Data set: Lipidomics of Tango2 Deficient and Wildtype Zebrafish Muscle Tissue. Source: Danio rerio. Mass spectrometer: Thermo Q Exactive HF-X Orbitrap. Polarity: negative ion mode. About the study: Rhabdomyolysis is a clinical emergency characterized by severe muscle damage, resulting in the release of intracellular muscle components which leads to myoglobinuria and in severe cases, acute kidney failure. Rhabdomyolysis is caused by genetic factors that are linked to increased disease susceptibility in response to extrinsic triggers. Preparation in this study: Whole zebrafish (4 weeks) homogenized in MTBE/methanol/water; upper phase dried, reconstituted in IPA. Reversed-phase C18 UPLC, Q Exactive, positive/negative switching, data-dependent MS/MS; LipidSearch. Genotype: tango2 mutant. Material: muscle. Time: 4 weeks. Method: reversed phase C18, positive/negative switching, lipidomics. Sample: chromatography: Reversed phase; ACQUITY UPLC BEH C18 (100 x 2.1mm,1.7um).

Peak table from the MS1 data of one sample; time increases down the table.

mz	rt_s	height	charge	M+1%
775.7574	772	4.6e5	-	-
970.6723	772	4.6e5	-	-
1019.7518	772	3.4e5	-	-
283.2644	772	2.6e5	-	-
667.6461	774	4.5e6	-	-
660.6320	774	4.0e6	1	48
842.6670	774	3.5e6	1	46
648.6324	774	2.6e6	1	49
815.6952	774	2.4e6	-	-
918.7264	774	1.6e6	1	66
897.7082	774	1.3e6	-	-
837.6892	774	1.1e6	-	-
815.7905	774	8.1e5	1	57
833.8000	774	7.0e5	1	64
889.6140	774	5.2e5	-	-
1191.7859	774	4.8e5	-	-
677.4564	774	4.1e5	-	-
1566.9662	774	4.0e5	-	-
718.5403	774	3.8e5	-	-
694.6374	775	3.3e6	1	50
908.6988	775	2.6e6	1	54
899.7272	775	2.3e6	-	-
986.7541	775	1.9e6	1	73
1032.7606	775	8.3e5	1	67
935.7197	775	5.3e5	-	-
733.4846	775	4.9e5	-	-
829.5814	775	4.0e5	-	-
905.7365	775	3.5e5	-	-
806.4989	775	2.9e5	-	-
704.6211	776	4.0e6	1	52
658.6167	776	2.8e6	1	50
802.6918	776	2.7e6	-	-
862.7160	776	2.7e6	-	-
990.7197	776	1.8e6	1	62
898.7396	776	9.3e5	-	-
885.6692	776	7.4e5	-	-
998.7634	776	6.5e5	1	65
694.5945	776	5.7e5	-	-
850.7173	776	4.9e5	-	-
767.5452	776	4.3e5	-	-
1007.2623	776	4.2e5	-	-
876.5771	776	3.8e5	-	-
896.7225	776	3.7e5	-	-
1190.7757	776	3.6e5	-	-
793.4804	776	2.9e5	-	-
829.7000	778	4.2e6	1	34
652.6271	778	1.7e6	1	55
865.6785	778	1.6e6	1	65
829.8048	778	8.1e5	1	76
831.8184	778	7.3e5	-	-
434.0261	778	4.4e5	-	-
894.6989	778	4.2e5	-	-
902.7344	778	4.1e5	-	-
712.6484	779	4.8e6	1	51
706.6376	779	4.6e6	1	52
668.6215	779	4.5e6	1	46
622.6162	779	3.4e6	1	36
732.6294	779	3.1e6	1	55
976.7148	779	2.4e6	1	63
1028.7733	779	2.0e6	1	81
702.6191	779	1.8e6	1	42
742.6603	779	1.5e6	1	56
863.6788	779	1.5e6	-	-
863.5052	779	1.2e6	-	-
1054.7871	779	1.2e6	-	-
668.6502	779	1.1e6	-	-
1415.9047	779	1.0e6	1	67
759.6486	779	8.1e5	-	-
1009.7497	779	6.1e5	-	-
722.6693	779	5.7e5	1	58
821.5210	779	4.0e5	-	-
730.5417	779	3.2e5	-	-
806.5892	779	2.8e5	-	-
817.6517	780	1.3e6	-	-
859.6559	780	1.2e6	-	-
549.5626	780	9.9e5	-	-
863.5593	780	9.4e5	-	-
218.8537	780	9.2e5	-	-
1463.9014	780	8.4e5	1	98
811.5336	780	4.8e5	-	-
311.1687	780	4.0e5	-	-
612.0386	780	3.5e5	-	-
1491.9365	782	5.1e6	1	108
812.7014	782	1.9e6	-	-
697.6136	782	1.1e6	-	-
629.5894	782	1.0e6	-	-
840.6506	782	3.8e5	-	-
494.1063	782	2.9e5	-	-
670.5932	783	5.1e6	1	40
960.7188	783	3.3e6	1	52
759.4822	783	1.2e6	1	42
814.6374	783	1.0e6	1	73
378.3750	783	9.8e5	-	-
978.7190	783	9.0e5	-	-
856.7290	783	6.2e5	-	-
1513.9179	783	4.8e5	1	116
729.5418	783	4.8e5	-	-
886.5563	783	4.6e5	-	-
810.6414	783	4.5e5	-	-
887.8474	783	4.3e5	-	-
796.0858	783	3.5e5	-	-
793.0663	783	3.1e5	-	-
767.4646	783	2.8e5	-	-
759.7616	784	5.2e6	1	60
784.6252	784	2.8e6	1	52
789.7731	784	2.8e6	1	56
664.6270	784	2.8e6	1	43
932.6901	784	1.7e6	-	-
959.7123	784	1.4e6	-	-
1541.9514	784	1.1e6	1	82
1026.7855	784	1.1e6	1	76
862.5812	784	9.4e5	-	-
993.7386	784	3.3e5	-	-
730.4923	784	3.1e5	-	-
842.7119	786	4.1e6	1	48
824.7012	786	2.9e6	-	-
986.7608	786	1.6e6	-	-
909.7208	786	9.6e5	-	-
878.6882	786	9.5e5	-	-
1429.9214	786	6.0e5	1	95
816.7001	786	5.6e5	-	-
700.6037	786	5.0e5	-	-
662.6432	786	4.7e5	-	-
862.5270	786	4.0e5	-	-
1365.9793	786	2.9e5	-	-
968.7347	787	4.1e6	1	55
870.7071	787	1.9e6	-	-
758.6085	787	4.1e5	-	-
1498.9577	787	3.3e5	-	-
830.6669	788	4.7e6	1	54
906.6735	788	4.3e6	1	59
933.6950	788	3.1e6	1	62
1000.7730	788	2.3e6	1	65
716.6357	788	1.6e6	1	58
984.6897	788	1.4e6	1	55
922.7140	788	8.7e5	-	-
1046.7767	788	8.0e5	1	74
886.7393	790	4.2e6	-	-
926.7326	790	2.7e6	1	56
994.7508	790	1.3e6	1	77
1004.7714	790	1.3e6	-	-
932.7432	790	1.2e6	1	48
748.5021	790	1.0e6	-	-
1479.9367	790	5.9e5	-	-
299.9191	790	4.4e5	-	-
367.3583	790	3.7e5	-	-
680.0290	790	3.4e5	-	-
1043.7939	790	3.3e5	-	-
827.5652	790	2.9e5	-	-
903.7135	791	8.0e5	-	-
1391.9034	791	6.3e5	-	-
723.4990	791	6.2e5	-	-
848.5481	791	5.1e5	-	-
954.7581	792	1.6e6	1	51
878.4991	792	7.9e5	-	-
803.7899	792	6.9e5	1	62
531.7988	792	4.4e5	-	-
730.6206	792	3.2e5	-	-
858.5309	792	2.9e5	-	-
259.8160	792	2.7e5	-	-
1012.7777	794	2.7e6	1	58
1417.9213	794	2.6e6	1	85
636.6325	794	1.5e6	1	46
773.7775	794	8.8e5	-	-
879.6961	794	7.6e5	-	-
893.6933	794	7.5e5	-	-
1038.7911	794	6.8e5	-	-
955.7175	794	6.7e5	-	-
667.6470	794	5.9e5	-	-
1480.9385	794	3.3e5	-	-
822.5322	794	2.8e5	-	-
900.7154	795	5.3e6	1	58
877.6957	795	1.6e6	-	-
710.6243	795	1.6e6	-	-
710.6677	795	1.6e6	1	55
678.6424	795	1.3e6	1	59
980.7750	795	1.3e6	-	-
617.5890	795	9.9e5	1	35
683.6388	795	9.0e5	-	-
859.8506	795	6.2e5	1	53
1392.9073	795	5.0e5	-	-
911.1463	795	4.6e5	-	-
858.8388	795	3.6e5	-	-
857.5163	795	2.8e5	-	-
864.7320	796	4.3e6	1	58
910.7378	796	3.8e6	1	52
643.6056	796	3.6e6	1	47
1517.9505	796	2.7e6	-	-
721.4657	796	9.9e5	2	121
794.6228	796	9.1e5	1	64
992.7364	796	7.5e5	-	-
919.1680	796	5.1e5	-	-
831.5990	796	4.8e5	-	-
563.5787	796	4.4e5	-	-
1007.2612	796	4.3e5	-	-
733.9657	796	4.1e5	-	-
536.7949	796	3.8e5	-	-
730.4935	796	2.8e5	-	-
832.5140	796	2.7e5	-	-
828.6530	798	4.9e6	1	55
